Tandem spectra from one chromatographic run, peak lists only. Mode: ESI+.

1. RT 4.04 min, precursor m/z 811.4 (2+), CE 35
666.1	115
680.1	449
681.0	89
722.6	126
736.6	999
737.6	152
788.1	191
793.2	70
1164.6	142
1165.5	87

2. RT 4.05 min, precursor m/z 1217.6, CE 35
397.1	362
607.2	673
653.5	858
778.2	376
781.1	946
792.8	580
955.0	826
1044.8	485
1082.8	999
1101.3	566

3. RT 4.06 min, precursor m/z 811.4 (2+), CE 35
665.8	72
680.1	468
680.9	69
722.6	114
736.6	999
737.5	193
788.1	161
793.2	64
1164.6	161
1165.5	96

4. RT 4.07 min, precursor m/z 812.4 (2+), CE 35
667.1	95
680.7	388
681.5	144
723.6	134
736.7	294
737.5	999
789.1	206
802.7	117
1165.6	99
1166.6	117

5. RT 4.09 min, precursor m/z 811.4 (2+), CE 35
666.1	216
679.8	356
680.5	538
722.7	188
736.3	854
737.1	999
787.9	166
788.7	201
1164.5	257
1165.5	167

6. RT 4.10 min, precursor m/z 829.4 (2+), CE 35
583.3	999
584.4	168
709.8	211
710.5	110
811.9	135
812.5	144
1057.7	186
1058.4	323
1059.5	157
1075.4	233

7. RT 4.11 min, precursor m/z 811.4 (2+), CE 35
666.1	113
679.9	225
680.6	371
722.7	101
736.7	999
737.5	182
788.3	158
1066.6	61
1164.6	128
1165.5	138

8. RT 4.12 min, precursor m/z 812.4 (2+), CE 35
666.7	117
680.4	237
681.1	334
737.2	999
738.1	209
789.0	193
794.2	92
802.7	72
1165.5	98
1166.6	144

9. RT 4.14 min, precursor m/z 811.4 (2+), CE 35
680.1	488
722.7	140
736.6	999
737.5	135
788.1	192
793.2	79
1065.5	70
1164.5	164
1165.5	90
1221.6	65

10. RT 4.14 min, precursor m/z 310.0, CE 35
177.1	56
202.0	89
204.1	156
209.1	65
244.0	274
245.2	87
246.1	554
247.1	82
268.0	462
282.0	999

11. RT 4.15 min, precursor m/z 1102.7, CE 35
485.3	212
486.3	175
607.3	115
647.3	277
648.3	258
665.3	999
666.4	719
892.5	113
1044.5	200
1084.7	344

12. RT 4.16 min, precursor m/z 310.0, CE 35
177.0	65
202.0	87
204.0	182
209.1	62
244.1	284
245.0	60
246.0	583
247.1	67
268.0	480
282.0	999

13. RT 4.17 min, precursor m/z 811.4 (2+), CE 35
666.1	166
680.1	731
681.1	118
722.7	218
736.3	681
737.2	999
788.1	210
793.3	142
1164.5	176
1165.6	146

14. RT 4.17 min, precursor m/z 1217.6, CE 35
393.2	665
521.5	182
608.4	999
1003.9	501
1032.7	196
1103.5	114
1125.6	476
1217.6	154

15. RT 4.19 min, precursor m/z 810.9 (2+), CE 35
665.8	111
680.1	535
722.3	86
736.6	999
737.4	108
787.9	136
793.2	92
1164.6	184
1165.6	81
1221.6	80

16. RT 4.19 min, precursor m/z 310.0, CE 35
177.0	53
202.0	96
204.1	181
209.0	63
244.0	317
245.1	73
246.1	590
247.2	74
268.0	505
281.9	999

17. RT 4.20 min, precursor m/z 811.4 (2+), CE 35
666.0	107
679.8	293
680.5	267
722.6	123
736.6	999
737.6	153
788.1	178
793.5	71
1164.5	175
1165.5	86

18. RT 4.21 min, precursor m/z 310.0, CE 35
177.1	51
202.1	101
204.0	175
209.0	64
244.1	292
245.2	104
246.1	598
247.1	74
268.0	513
282.0	999

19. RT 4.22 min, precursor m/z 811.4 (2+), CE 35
666.1	100
680.2	460
722.6	124
736.6	999
737.6	153
787.8	78
788.6	92
1164.6	150
1165.5	97
1221.6	73

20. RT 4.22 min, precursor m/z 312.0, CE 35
177.0	62
203.9	228
206.0	96
211.0	68
246.1	633
247.1	166
248.0	357
270.0	533
283.3	176
284.0	999

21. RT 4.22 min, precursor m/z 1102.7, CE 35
485.3	289
486.3	263
647.4	380
648.4	337
665.2	999
666.3	755
1043.5	130
1044.4	211
1083.6	141
1084.6	416

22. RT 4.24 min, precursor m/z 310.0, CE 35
177.1	65
202.1	90
204.0	190
208.0	58
244.1	280
245.3	108
246.1	569
247.1	71
267.9	533
282.0	999

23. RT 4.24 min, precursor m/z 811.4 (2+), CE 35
666.1	163
680.1	757
681.0	125
722.6	185
736.3	890
737.2	999
788.1	257
1065.5	126
1164.5	294
1165.6	132

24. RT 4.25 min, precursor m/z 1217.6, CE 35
566.4	630
810.4	589
841.6	347
1004.4	301
1049.4	856
1095.4	288
1144.5	999
1171.5	532
1196.2	619
1196.9	418

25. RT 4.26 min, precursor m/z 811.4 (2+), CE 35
679.8	277
680.5	305
722.3	77
736.6	999
737.5	187
788.1	177
793.2	75
1164.6	162
1165.6	102
1221.5	79

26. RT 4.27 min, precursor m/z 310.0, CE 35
177.0	55
202.0	97
204.1	181
208.1	63
244.1	258
245.1	64
246.1	594
247.1	72
267.9	488
282.1	999

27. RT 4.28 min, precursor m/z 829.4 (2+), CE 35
583.4	999
584.5	159
701.2	164
707.6	124
710.0	291
811.8	135
812.6	124
1058.4	322
1059.3	126
1075.4	243

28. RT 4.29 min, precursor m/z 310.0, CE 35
176.9	48
201.9	86
204.0	199
209.1	54
244.0	260
245.2	75
246.1	580
247.1	76
268.0	496
282.0	999

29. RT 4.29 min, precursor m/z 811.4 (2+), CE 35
666.5	103
680.1	434
681.0	112
722.6	139
736.6	999
737.6	125
787.9	104
788.6	100
1164.5	142
1165.6	75

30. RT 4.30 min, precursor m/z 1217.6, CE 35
395.4	151
623.9	946
778.5	371
792.9	91
829.8	651
842.0	142
912.5	425
1031.0	94
1106.6	999
1185.7	621

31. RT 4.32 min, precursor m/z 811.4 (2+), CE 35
666.1	204
679.8	407
680.4	366
722.6	210
736.4	999
737.1	930
787.9	154
788.6	176
1164.6	282
1165.6	170

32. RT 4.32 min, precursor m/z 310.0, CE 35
177.1	51
202.1	71
204.0	184
209.1	62
244.1	268
245.1	63
246.0	563
247.1	88
268.0	467
282.0	999

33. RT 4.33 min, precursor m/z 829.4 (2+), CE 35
583.4	999
584.4	193
701.0	112
709.9	199
811.7	124
812.4	172
1057.5	127
1058.4	404
1059.3	132
1075.4	245

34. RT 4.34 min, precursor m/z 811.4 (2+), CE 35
666.1	118
680.1	568
681.1	90
722.7	146
736.6	999
737.5	201
787.9	129
788.5	97
1164.5	166
1165.6	109

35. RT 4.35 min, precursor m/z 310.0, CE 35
177.0	50
202.0	90
204.1	161
209.1	53
244.0	271
245.3	89
246.1	500
247.1	85
268.0	457
282.0	999

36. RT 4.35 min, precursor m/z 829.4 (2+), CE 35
583.4	999
584.4	175
709.8	145
710.4	133
811.8	133
812.5	160
1057.4	125
1058.4	402
1059.4	147
1075.5	248

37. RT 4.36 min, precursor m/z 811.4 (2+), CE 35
666.1	203
679.8	419
680.5	587
722.7	224
736.4	999
737.1	833
788.1	299
1065.5	109
1164.5	283
1165.6	180

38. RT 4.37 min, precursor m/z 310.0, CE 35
177.1	61
202.0	106
204.1	183
209.1	56
244.0	303
245.2	86
246.1	571
247.1	95
267.9	464
282.0	999

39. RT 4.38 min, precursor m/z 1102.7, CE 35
339.2	96
485.2	153
486.3	166
647.3	262
648.4	276
665.3	763
666.3	999
892.3	109
1044.5	267
1084.6	434

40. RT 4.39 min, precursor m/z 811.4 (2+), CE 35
666.2	248
680.1	808
681.0	134
722.6	190
736.3	933
737.1	999
788.1	349
793.5	148
1164.5	198
1165.6	166

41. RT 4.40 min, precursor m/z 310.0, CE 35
202.0	93
204.1	193
208.1	51
209.2	51
244.1	268
245.2	102
246.1	556
247.0	82
268.0	424
282.0	999

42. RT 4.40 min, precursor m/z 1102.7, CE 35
485.3	184
486.3	165
647.3	284
648.3	195
665.2	999
666.3	659
892.6	104
1044.4	188
1083.6	163
1084.6	315

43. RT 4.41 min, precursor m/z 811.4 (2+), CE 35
666.1	119
680.1	473
681.0	78
722.7	146
736.6	999
737.5	205
788.2	215
793.5	76
1164.5	164
1165.5	113

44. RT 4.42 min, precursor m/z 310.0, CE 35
202.0	94
204.1	177
209.1	56
244.1	290
245.1	83
246.1	592
247.1	82
268.0	498
281.3	77
282.0	999

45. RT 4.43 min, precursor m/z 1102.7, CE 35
485.3	257
486.2	215
647.3	266
648.4	227
665.3	999
666.4	816
892.4	135
1044.4	218
1083.5	132
1084.6	369

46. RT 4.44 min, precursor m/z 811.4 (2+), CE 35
666.5	101
680.1	554
681.0	97
723.1	92
736.6	999
737.5	213
787.8	98
788.6	161
1164.6	161
1165.6	114

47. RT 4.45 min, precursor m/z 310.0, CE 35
177.0	57
202.1	95
204.1	181
209.1	65
244.1	281
245.2	64
246.1	589
247.0	76
267.9	490
282.0	999

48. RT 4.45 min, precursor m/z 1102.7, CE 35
485.3	231
486.3	189
647.3	365
648.3	271
665.3	999
666.3	998
892.2	156
1044.5	206
1083.6	173
1084.6	402

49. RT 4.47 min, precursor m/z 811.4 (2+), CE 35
666.1	138
680.1	480
681.0	105
722.7	111
736.6	999
737.5	200
788.2	165
793.3	99
1164.5	164
1165.5	103

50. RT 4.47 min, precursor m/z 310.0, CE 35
177.1	54
202.0	84
204.0	175
209.1	69
244.1	290
245.2	78
246.1	542
247.0	92
268.0	441
281.9	999

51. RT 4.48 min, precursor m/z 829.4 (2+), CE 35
583.3	999
584.4	217
701.0	116
709.9	294
811.8	125
812.5	190
1057.3	110
1058.4	409
1059.5	105
1075.4	235

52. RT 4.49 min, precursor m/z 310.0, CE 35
177.1	48
202.0	88
203.9	176
209.1	55
244.0	270
245.2	86
246.1	536
247.2	85
267.9	457
282.0	999

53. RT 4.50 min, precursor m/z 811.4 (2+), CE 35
666.1	147
680.1	484
722.6	117
736.6	999
737.5	186
788.1	172
793.1	69
1164.6	195
1165.6	74
1221.6	68

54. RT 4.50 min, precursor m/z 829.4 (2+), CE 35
583.3	999
584.4	234
680.3	118
710.1	314
811.7	102
812.6	151
1057.5	128
1058.4	287
1059.4	162
1075.4	208

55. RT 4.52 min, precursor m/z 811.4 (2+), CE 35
665.8	102
666.6	94
680.1	467
681.0	91
736.6	999
737.5	211
788.1	160
1065.5	85
1164.6	166
1165.6	111

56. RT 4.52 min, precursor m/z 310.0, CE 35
177.0	57
202.1	79
204.0	185
209.2	67
244.1	314
245.1	65
246.0	565
247.1	68
267.9	507
282.0	999

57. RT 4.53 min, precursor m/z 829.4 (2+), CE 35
583.3	999
584.3	171
680.3	90
692.5	87
710.1	261
812.1	203
1057.5	135
1058.4	367
1059.5	141
1075.3	243

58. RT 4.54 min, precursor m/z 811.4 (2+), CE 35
666.4	77
680.1	428
680.9	95
722.6	121
736.6	999
737.5	209
788.6	90
793.5	73
1164.5	152
1165.5	112

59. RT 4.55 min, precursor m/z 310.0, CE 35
201.9	103
203.9	178
209.0	56
244.0	261
245.1	82
246.1	576
247.1	75
268.0	477
281.2	63
282.1	999

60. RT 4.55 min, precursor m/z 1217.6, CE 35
396.2	862
544.2	528
796.2	249
813.8	981
904.7	453
1047.5	564
1152.1	999

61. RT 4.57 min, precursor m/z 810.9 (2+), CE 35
666.0	245
679.8	483
680.5	505
723.1	135
736.3	999
737.0	928
788.1	322
1065.5	130
1164.5	333
1165.6	134

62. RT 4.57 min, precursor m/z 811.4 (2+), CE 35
666.0	130
680.1	516
681.1	124
723.1	104
736.6	999
737.6	222
788.2	222
1164.5	154
1165.5	96
1221.5	77

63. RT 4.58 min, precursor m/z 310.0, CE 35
177.0	47
202.0	89
204.0	173
209.0	52
244.1	280
245.3	96
246.1	500
247.1	75
268.0	490
282.0	999

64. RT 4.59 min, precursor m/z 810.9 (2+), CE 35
665.8	94
666.6	86
680.1	544
722.6	147
736.6	999
737.4	104
788.0	185
793.4	110
1164.6	187
1165.5	96

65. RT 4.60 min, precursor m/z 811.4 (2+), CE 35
680.1	549
681.1	95
722.4	89
723.1	95
736.6	999
737.5	242
788.1	168
1065.5	87
1164.6	168
1165.6	112

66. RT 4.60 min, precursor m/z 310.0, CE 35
177.0	65
202.0	111
204.0	179
209.1	73
244.0	286
245.2	87
246.1	608
247.1	96
267.9	497
282.0	999

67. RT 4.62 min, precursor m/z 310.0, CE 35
177.0	51
202.0	94
204.0	169
209.1	59
244.1	298
245.2	73
246.1	589
247.1	83
267.9	437
282.0	999

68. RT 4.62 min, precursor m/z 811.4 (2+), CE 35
666.1	223
679.8	418
680.5	542
722.6	170
736.3	909
737.0	999
788.1	264
801.6	146
1164.5	262
1165.5	174

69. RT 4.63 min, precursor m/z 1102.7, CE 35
485.3	204
486.3	202
647.3	302
648.4	178
665.2	928
666.2	999
892.4	154
1044.5	244
1083.6	123
1084.7	385

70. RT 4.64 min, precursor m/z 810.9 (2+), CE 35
666.7	91
679.8	266
680.5	303
722.4	92
736.6	999
737.4	132
788.1	161
793.5	91
1164.5	188
1165.6	78

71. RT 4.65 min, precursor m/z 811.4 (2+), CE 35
666.1	108
680.1	482
681.0	113
722.6	125
736.6	999
737.6	188
788.1	187
793.2	77
1164.5	163
1165.5	107

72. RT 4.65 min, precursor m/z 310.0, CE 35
176.9	60
202.0	96
204.1	197
209.0	59
244.0	267
245.2	62
246.1	638
247.1	83
268.0	591
282.0	999

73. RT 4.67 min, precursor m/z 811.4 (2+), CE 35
666.1	134
679.8	238
680.5	280
722.4	80
723.2	89
736.6	999
737.5	198
788.1	216
1164.6	174
1165.6	110

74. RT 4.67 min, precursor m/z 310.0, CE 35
177.1	54
202.0	103
204.0	203
209.1	62
244.1	278
245.1	63
246.0	575
247.1	99
268.0	469
282.0	999

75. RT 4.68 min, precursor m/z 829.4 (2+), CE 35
583.4	999
584.4	191
701.6	113
710.0	346
811.7	131
812.3	116
1057.5	151
1058.4	391
1059.5	121
1075.4	245

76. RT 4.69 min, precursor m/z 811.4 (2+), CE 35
666.0	175
679.9	420
680.5	416
722.6	193
736.3	949
737.1	999
788.1	294
801.9	114
1164.5	258
1165.6	186

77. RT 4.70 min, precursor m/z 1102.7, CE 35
485.3	152
486.3	144
607.3	106
647.3	248
648.3	167
665.3	999
666.3	554
1044.5	121
1083.6	151
1084.6	215

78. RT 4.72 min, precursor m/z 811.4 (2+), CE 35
666.1	221
680.1	860
681.1	152
722.6	257
736.4	961
737.1	999
787.9	166
788.7	178
1164.6	292
1165.5	152

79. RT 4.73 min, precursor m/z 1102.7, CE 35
485.3	192
486.2	189
647.3	301
648.3	247
665.2	999
666.4	984
1043.5	110
1044.5	185
1083.5	123
1084.6	407

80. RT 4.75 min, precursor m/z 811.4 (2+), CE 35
666.1	137
680.1	517
681.0	101
723.1	91
736.6	999
737.5	138
787.9	100
788.6	118
1164.5	162
1165.5	94

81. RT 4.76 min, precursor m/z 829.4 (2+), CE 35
583.3	999
584.3	196
680.5	99
709.8	192
710.5	109
812.1	211
1057.5	148
1058.4	433
1059.4	154
1075.4	248

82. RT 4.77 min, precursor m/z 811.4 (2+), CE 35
666.5	89
680.1	594
681.0	110
722.8	127
736.6	999
737.6	339
788.2	245
1065.5	98
1164.6	122
1165.5	108

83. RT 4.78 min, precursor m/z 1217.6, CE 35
363.3	471
451.4	999
608.2	696
609.5	717
814.4	213
972.3	508
1003.8	272
1004.7	313
1059.6	243
1196.7	253

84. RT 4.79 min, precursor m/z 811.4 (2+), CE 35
666.1	109
679.8	263
680.6	315
722.7	115
736.6	999
737.5	195
788.2	182
793.2	74
1164.6	183
1165.6	87

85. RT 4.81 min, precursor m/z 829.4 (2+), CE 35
583.4	999
584.3	239
680.4	97
710.1	296
811.8	103
812.6	136
1058.4	405
1059.4	182
1075.3	222
1076.4	98

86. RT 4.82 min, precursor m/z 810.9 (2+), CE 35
666.0	213
680.0	777
722.6	182
736.3	999
737.0	720
788.1	363
994.5	97
1065.4	137
1164.6	267
1221.6	107

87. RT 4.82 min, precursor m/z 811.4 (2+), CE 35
666.1	108
679.7	294
680.5	303
722.4	76
736.6	999
737.6	207
788.1	209
793.2	69
1164.5	160
1165.5	101

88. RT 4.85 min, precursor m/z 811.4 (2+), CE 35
666.1	227
680.1	844
681.0	170
722.6	228
736.3	794
737.0	999
788.1	265
789.0	135
1164.6	270
1165.5	177

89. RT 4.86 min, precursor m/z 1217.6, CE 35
395.0	361
606.3	752
608.6	999
611.4	258
749.7	289
781.7	491
831.3	819
1055.5	516
1101.5	853
1153.4	509

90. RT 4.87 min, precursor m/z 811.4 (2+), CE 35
666.1	127
680.1	443
681.0	78
722.7	147
736.6	999
737.5	181
788.1	186
1065.5	77
1164.5	150
1165.6	89

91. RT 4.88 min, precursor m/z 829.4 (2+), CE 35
583.3	999
584.4	175
680.3	96
710.1	295
811.8	112
812.5	140
1057.3	101
1058.4	363
1059.4	150
1075.4	247

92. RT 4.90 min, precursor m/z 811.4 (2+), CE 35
666.1	150
680.1	446
722.7	125
736.6	999
737.5	143
787.8	96
788.6	101
793.3	84
1164.5	172
1165.6	101

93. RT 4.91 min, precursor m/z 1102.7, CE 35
485.4	214
486.3	177
647.4	294
648.4	200
665.3	999
666.3	684
1043.5	115
1044.6	175
1083.7	168
1084.7	273

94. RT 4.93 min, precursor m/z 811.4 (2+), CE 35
666.1	142
680.1	490
681.0	81
736.6	999
737.5	152
787.9	110
788.6	98
793.3	87
1164.6	179
1165.6	93

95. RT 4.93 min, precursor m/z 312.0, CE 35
204.0	181
206.0	92
210.0	58
211.1	56
246.1	539
247.0	108
248.1	330
270.0	516
282.9	52
284.0	999

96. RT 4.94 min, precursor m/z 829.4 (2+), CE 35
583.4	999
584.4	144
632.0	114
680.4	104
710.1	267
812.1	178
1057.5	118
1058.4	369
1059.4	134
1075.3	245

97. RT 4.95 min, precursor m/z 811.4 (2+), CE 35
666.1	136
680.1	495
681.0	123
722.7	138
736.6	999
737.6	224
787.9	112
788.6	123
1164.5	181
1165.5	119

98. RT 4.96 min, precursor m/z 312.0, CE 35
177.0	44
204.0	186
206.0	94
210.1	58
211.2	49
246.0	530
247.0	91
248.0	261
270.0	531
284.1	999

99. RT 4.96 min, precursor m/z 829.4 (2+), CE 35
583.3	999
584.3	131
680.4	119
709.9	154
710.5	104
808.6	92
812.0	235
1058.4	319
1059.4	136
1075.4	260

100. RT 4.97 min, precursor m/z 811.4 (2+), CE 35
680.1	503
681.1	104
736.6	999
737.5	190
787.9	103
788.6	101
1065.5	79
1164.5	176
1165.5	96
1221.6	79

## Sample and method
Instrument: LTQ-FT (Thermo Fisher Scientific)
Run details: a blank or control run
Title: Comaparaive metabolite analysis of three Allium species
